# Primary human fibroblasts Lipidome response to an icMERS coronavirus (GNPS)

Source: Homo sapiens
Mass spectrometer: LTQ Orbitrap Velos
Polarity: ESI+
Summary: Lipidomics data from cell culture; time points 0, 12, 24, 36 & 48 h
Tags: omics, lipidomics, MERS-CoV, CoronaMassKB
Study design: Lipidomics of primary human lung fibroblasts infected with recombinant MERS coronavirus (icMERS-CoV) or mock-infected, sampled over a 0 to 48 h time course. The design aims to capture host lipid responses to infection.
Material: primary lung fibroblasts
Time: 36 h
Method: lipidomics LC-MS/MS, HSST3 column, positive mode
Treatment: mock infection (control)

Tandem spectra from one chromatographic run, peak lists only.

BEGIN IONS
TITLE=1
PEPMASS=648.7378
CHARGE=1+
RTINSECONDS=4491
647.727 265
648.357 5
648.408 6
648.452 6
648.508 7
648.552 6
648.738 999
648.956 6
649.004 6
END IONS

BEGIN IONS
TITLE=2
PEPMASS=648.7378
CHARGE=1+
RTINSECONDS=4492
648.273 581
648.934 999
END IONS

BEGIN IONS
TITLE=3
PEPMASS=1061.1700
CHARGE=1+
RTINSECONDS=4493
196.780 555
207.825 615
233.918 577
315.051 527
350.711 580
398.125 528
431.466 497
434.130 523
441.771 514
549.169 584
549.586 709
580.649 624
742.972 513
934.804 999
END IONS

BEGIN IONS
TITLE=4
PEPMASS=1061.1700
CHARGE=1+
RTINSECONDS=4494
934.988 26
936.020 21
1005.033 23
1006.128 58
1012.261 21
1025.230 124
1026.292 59
1043.249 999
1044.325 117
END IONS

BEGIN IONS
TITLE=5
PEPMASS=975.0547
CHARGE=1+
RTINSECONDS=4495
939.021 21
940.167 46
956.467 25
957.271 82
958.235 999
END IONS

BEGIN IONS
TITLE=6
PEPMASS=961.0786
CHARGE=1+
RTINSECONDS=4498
577.703 29
605.013 31
605.868 40
633.769 40
873.537 30
900.989 80
902.879 26
925.100 58
926.074 149
926.957 59
942.473 81
943.313 437
944.118 999
945.081 102
END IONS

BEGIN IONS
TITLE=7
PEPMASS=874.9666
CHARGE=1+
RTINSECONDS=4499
549.814 26
562.872 60
563.774 32
575.666 40
577.797 29
591.012 24
601.804 45
618.838 24
814.938 44
829.189 32
857.086 469
858.162 999
END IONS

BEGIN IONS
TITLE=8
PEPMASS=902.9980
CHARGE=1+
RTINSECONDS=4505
590.841 164
591.783 61
603.678 59
646.903 84
885.186 574
886.160 999
END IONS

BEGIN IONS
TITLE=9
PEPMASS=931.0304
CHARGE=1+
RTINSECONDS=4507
324.362 40
352.393 82
590.659 29
604.675 34
618.691 427
619.694 150
622.685 42
646.721 208
647.726 74
650.717 19
674.753 31
913.019 196
914.021 119
931.030 999
END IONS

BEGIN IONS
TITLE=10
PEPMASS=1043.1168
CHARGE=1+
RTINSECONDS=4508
97.101 272
110.103 221
127.048 200
184.073 999
227.938 214
295.875 199
462.143 229
538.591 586
618.679 336
770.658 244
785.207 211
928.545 219
931.026 298
1025.132 335
END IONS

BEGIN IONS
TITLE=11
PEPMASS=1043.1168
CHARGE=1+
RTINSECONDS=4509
538.665 27
687.820 94
715.910 66
969.298 124
983.394 36
985.275 27
987.136 22
990.316 84
1007.391 57
1008.313 999
1009.199 28
1011.238 32
1025.247 416
1026.207 506
END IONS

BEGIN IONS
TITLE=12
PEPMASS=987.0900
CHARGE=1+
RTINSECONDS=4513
631.698 32
659.761 23
687.834 35
913.340 21
926.566 29
927.307 37
928.180 28
951.026 84
952.203 90
955.091 20
968.204 56
969.236 369
970.220 999
END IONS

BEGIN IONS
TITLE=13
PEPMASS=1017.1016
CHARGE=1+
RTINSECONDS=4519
107.905 366
117.905 527
201.128 999
216.814 474
262.294 425
289.246 509
330.272 414
330.331 422
356.802 467
636.701 638
750.767 468
810.416 493
933.652 440
END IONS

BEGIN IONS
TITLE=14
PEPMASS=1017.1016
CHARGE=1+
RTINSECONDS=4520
999.128 101
1000.219 999
1000.970 52
END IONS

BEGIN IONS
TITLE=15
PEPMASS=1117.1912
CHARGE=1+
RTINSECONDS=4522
528.626 173
529.905 224
737.728 167
864.901 174
991.088 193
1034.194 191
1059.221 199
1061.165 332
1081.115 273
1087.489 171
1098.789 280
1099.475 999
1100.264 360
1100.988 166
END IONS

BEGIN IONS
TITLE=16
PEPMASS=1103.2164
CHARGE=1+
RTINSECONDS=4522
178.913 935
247.165 792
355.439 853
385.106 999
394.288 848
408.023 974
809.365 942
872.580 928
930.344 833
END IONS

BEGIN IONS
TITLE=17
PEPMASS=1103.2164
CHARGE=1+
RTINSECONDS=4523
768.996 108
851.053 96
948.952 155
977.156 189
1005.964 91
1015.338 104
1044.154 96
1047.326 339
1048.255 436
1059.427 152
1064.258 117
1071.221 143
1085.379 999
1086.448 395
END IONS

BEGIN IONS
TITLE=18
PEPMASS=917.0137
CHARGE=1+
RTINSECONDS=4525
561.836 20
650.809 28
800.973 24
838.456 23
856.734 36
882.078 65
898.110 22
899.117 463
900.103 999
END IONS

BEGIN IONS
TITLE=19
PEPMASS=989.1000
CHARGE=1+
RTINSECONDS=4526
371.417 20
661.638 31
689.861 27
926.190 21
929.280 55
953.282 22
954.193 40
970.166 34
971.138 327
972.155 999
972.843 60
END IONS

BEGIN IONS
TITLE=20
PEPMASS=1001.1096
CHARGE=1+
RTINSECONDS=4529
660.891 64
673.337 62
903.108 82
913.604 51
938.010 53
941.222 152
945.127 91
955.147 107
965.286 232
966.278 223
969.600 58
971.268 58
983.101 825
984.242 999
END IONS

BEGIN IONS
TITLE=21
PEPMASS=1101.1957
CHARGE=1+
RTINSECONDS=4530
687.760 54
801.981 99
820.977 56
846.110 72
976.065 167
1010.124 91
1041.088 102
1043.277 95
1046.350 67
1048.318 158
1065.383 105
1066.491 513
1083.279 999
1084.380 821
END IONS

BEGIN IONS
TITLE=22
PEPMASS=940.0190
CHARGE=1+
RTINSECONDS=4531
519.603 70
575.827 62
631.871 77
643.915 75
645.889 68
687.981 83
702.013 83
757.978 64
786.133 71
828.132 83
884.256 68
913.227 199
922.135 999
923.014 129
END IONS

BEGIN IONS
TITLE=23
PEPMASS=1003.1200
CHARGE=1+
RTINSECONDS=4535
98.921 191
100.095 184
106.889 287
155.201 205
184.073 999
187.883 183
217.194 163
244.212 196
347.255 195
392.318 150
399.970 167
505.616 166
505.740 202
696.358 185
END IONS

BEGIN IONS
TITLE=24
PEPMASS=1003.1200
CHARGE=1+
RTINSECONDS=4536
354.386 93
914.766 77
929.048 94
940.984 106
942.641 133
944.975 127
947.089 72
967.256 174
968.033 134
969.697 97
971.192 118
973.006 73
985.140 999
986.168 627
END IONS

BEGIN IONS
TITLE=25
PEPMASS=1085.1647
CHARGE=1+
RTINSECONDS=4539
97.101 959
99.882 614
127.929 713
164.193 669
220.237 691
243.168 999
459.895 771
538.590 831
632.462 716
646.466 684
716.859 620
767.073 701
825.384 708
834.045 751
END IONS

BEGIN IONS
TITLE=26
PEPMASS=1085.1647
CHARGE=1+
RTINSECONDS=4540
760.941 21
1011.258 58
1025.218 53
1032.364 97
1050.245 999
1053.551 37
1067.260 333
1068.318 400
END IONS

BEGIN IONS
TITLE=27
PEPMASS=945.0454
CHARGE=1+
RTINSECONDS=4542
885.004 26
885.813 23
926.580 122
927.558 399
928.215 999
END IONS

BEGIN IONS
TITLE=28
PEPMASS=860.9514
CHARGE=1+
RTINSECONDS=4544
184.073 6
272.295 8
282.315 25
296.331 63
300.326 259
301.329 6
328.357 22
338.378 16
352.394 34
356.389 143
842.941 39
860.951 999
END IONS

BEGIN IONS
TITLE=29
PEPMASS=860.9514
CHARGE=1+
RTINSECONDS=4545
296.343 79
300.352 609
356.442 519
843.098 999
844.093 290
END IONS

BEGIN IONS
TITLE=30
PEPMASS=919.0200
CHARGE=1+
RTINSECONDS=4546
109.100 165
129.033 160
138.184 163
184.073 999
256.276 157
281.787 156
296.328 244
324.361 499
324.896 151
324.934 155
356.387 216
489.128 165
607.885 231
673.615 166
END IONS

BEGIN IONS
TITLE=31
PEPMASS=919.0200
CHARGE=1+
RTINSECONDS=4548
425.389 54
561.295 71
829.146 67
831.352 78
846.075 53
856.932 61
858.846 61
860.098 117
883.204 150
884.095 111
887.271 127
900.429 197
901.225 787
902.158 999
END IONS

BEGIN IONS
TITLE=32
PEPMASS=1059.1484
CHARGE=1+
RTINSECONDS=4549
93.098 421
150.046 323
159.124 378
164.051 328
187.076 398
190.948 348
201.126 999
220.196 393
319.704 353
339.859 361
592.359 331
690.199 355
835.843 386
END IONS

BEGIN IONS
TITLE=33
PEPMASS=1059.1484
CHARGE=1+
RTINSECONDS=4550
1024.443 27
1041.080 53
1042.277 999
END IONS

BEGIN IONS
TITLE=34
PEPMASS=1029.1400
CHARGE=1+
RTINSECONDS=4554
477.655 45
686.045 42
777.529 44
798.199 43
909.071 50
951.022 42
959.191 49
969.253 163
970.756 82
993.040 138
994.106 166
997.320 59
1011.108 795
1012.260 999
END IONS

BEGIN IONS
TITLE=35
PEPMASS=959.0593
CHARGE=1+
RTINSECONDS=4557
646.943 239
647.943 134
941.264 515
942.251 999
END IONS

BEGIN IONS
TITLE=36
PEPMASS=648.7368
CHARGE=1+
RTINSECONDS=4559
647.725 493
648.360 6
648.509 9
648.551 6
648.735 999
648.906 6
648.955 7
649.005 7
649.054 5
649.105 6
END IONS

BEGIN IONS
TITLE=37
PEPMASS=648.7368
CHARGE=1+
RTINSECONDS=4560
630.667 999
631.534 507
END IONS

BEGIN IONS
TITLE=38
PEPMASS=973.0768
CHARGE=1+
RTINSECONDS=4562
95.085 53
142.172 40
184.073 352
219.222 39
227.197 41
265.920 39
300.324 58
434.786 39
505.446 38
638.612 43
644.778 43
955.042 67
969.863 40
973.075 999
END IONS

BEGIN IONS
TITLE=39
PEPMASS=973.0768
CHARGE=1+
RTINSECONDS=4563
886.304 23
912.827 60
913.991 54
915.109 25
930.180 25
937.129 66
938.046 74
939.015 27
953.948 32
955.098 308
956.166 999
956.931 24
END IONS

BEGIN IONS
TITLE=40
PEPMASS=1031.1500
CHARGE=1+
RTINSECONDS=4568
897.114 52
933.100 69
971.067 87
972.298 69
975.492 75
978.580 62
994.359 90
996.082 91
999.068 56
1001.205 81
1011.358 59
1012.540 77
1013.288 629
1014.261 999
END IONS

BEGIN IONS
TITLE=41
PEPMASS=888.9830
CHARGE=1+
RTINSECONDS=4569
184.073 6
268.299 7
272.295 31
282.315 11
296.331 31
300.326 119
310.346 14
324.362 26
328.357 111
338.378 21
352.393 44
356.388 176
870.971 47
888.982 999
END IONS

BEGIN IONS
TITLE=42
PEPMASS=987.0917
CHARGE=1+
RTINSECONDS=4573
926.903 26
952.336 30
968.000 46
969.271 335
970.216 999
END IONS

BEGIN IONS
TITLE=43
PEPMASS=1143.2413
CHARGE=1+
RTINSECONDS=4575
639.156 121
855.590 105
922.421 129
974.963 88
1003.995 162
1039.495 87
1083.135 285
1107.242 200
1108.393 333
1110.588 81
1111.295 106
1124.184 78
1125.403 999
1126.284 585
END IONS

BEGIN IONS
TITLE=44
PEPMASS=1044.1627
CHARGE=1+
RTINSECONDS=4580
420.258 100
715.830 104
855.198 156
899.695 101
941.118 109
985.246 113
986.999 279
992.086 213
1002.966 109
1009.263 235
1010.203 142
1013.252 189
1027.037 893
1028.178 999
END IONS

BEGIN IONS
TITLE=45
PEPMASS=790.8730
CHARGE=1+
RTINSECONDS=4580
184.073 277
185.077 37
282.315 27
300.325 999
338.377 184
790.874 306
END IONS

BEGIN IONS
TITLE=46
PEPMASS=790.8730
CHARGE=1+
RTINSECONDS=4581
300.297 999
300.975 44
338.388 45
605.620 107
702.873 21
772.841 52
773.828 60
END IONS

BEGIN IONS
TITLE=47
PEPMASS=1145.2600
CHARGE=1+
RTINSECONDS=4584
676.780 137
743.679 155
835.732 184
893.075 240
1071.201 187
1085.109 250
1089.552 374
1090.445 147
1101.494 269
1121.412 285
1127.314 999
1128.442 225
1129.819 152
1136.812 148
END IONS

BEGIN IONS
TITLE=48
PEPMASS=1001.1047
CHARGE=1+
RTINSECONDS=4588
780.942 67
844.085 54
887.538 51
901.099 54
923.068 65
928.624 51
940.944 94
941.898 64
965.206 129
966.308 175
969.517 65
972.317 79
983.151 903
984.298 999
END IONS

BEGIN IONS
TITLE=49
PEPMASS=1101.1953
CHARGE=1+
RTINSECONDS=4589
193.977 450
197.245 399
201.125 999
301.215 537
408.712 491
444.878 502
503.777 575
729.661 466
850.990 550
991.108 450
1058.842 526
1081.325 472
END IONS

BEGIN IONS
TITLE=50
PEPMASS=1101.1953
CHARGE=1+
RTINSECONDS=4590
1083.306 66
1084.370 999
END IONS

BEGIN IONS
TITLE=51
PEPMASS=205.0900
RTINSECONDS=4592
83.886 75
99.073 92
106.985 96
135.119 97
143.129 119
144.084 114
146.097 87
149.005 999
159.152 123
161.084 76
173.832 155
177.087 402
187.147 933
187.957 340
END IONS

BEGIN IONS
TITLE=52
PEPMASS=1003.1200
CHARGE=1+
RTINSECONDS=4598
101.993 213
149.838 196
184.073 999
235.191 216
317.022 241
362.154 250
641.232 207
680.327 262
711.640 184
776.079 218
840.614 230
854.865 219
927.779 270
969.044 220
END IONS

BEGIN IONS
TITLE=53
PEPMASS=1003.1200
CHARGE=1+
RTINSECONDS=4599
430.481 119
652.173 83
715.785 83
760.951 80
870.921 137
906.322 102
927.200 83
929.093 91
943.068 140
957.295 86
968.023 229
971.122 101
985.267 999
986.072 494
END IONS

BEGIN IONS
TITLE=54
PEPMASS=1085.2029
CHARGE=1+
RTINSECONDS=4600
625.709 83
903.273 90
1011.964 117
1023.357 111
1025.194 102
1026.300 89
1032.347 98
1041.884 75
1049.449 220
1050.339 497
1053.183 78
1066.319 113
1067.486 999
1068.363 880
END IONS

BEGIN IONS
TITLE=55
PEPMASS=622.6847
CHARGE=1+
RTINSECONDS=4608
300.369 63
562.607 48
604.750 999
605.632 117
END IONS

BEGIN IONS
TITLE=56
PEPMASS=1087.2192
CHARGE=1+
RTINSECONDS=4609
779.681 81
954.943 80
962.068 101
1014.108 112
1027.323 208
1028.155 183
1031.329 94
1031.952 91
1034.395 155
1040.965 96
1042.014 116
1052.381 162
1069.192 748
1070.343 999
END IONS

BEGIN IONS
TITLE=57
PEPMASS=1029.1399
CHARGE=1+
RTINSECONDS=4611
253.270 33
321.239 27
356.370 24
772.968 31
813.601 26
819.518 23
936.475 40
968.573 27
969.208 25
983.140 25
986.129 25
994.401 32
1011.108 341
1012.261 999
END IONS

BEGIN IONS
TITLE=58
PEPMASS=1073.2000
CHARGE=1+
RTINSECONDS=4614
628.676 41
635.581 57
688.727 40
804.670 79
818.019 48
841.957 41
923.076 40
1011.326 41
1013.047 159
1015.008 157
1027.337 125
1038.459 52
1055.251 672
1056.236 999
END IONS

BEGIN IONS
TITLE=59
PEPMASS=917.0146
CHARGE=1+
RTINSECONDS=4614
282.315 62
296.331 144
300.326 515
328.356 48
338.378 170
352.393 291
356.388 999
899.002 149
917.014 676
END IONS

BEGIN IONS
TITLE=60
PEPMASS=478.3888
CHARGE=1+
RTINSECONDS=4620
279.297 50
344.150 52
352.368 65
371.252 106
391.358 64
402.372 50
418.370 191
419.421 156
420.362 96
442.523 115
443.489 110
460.462 770
461.339 999
462.321 51
END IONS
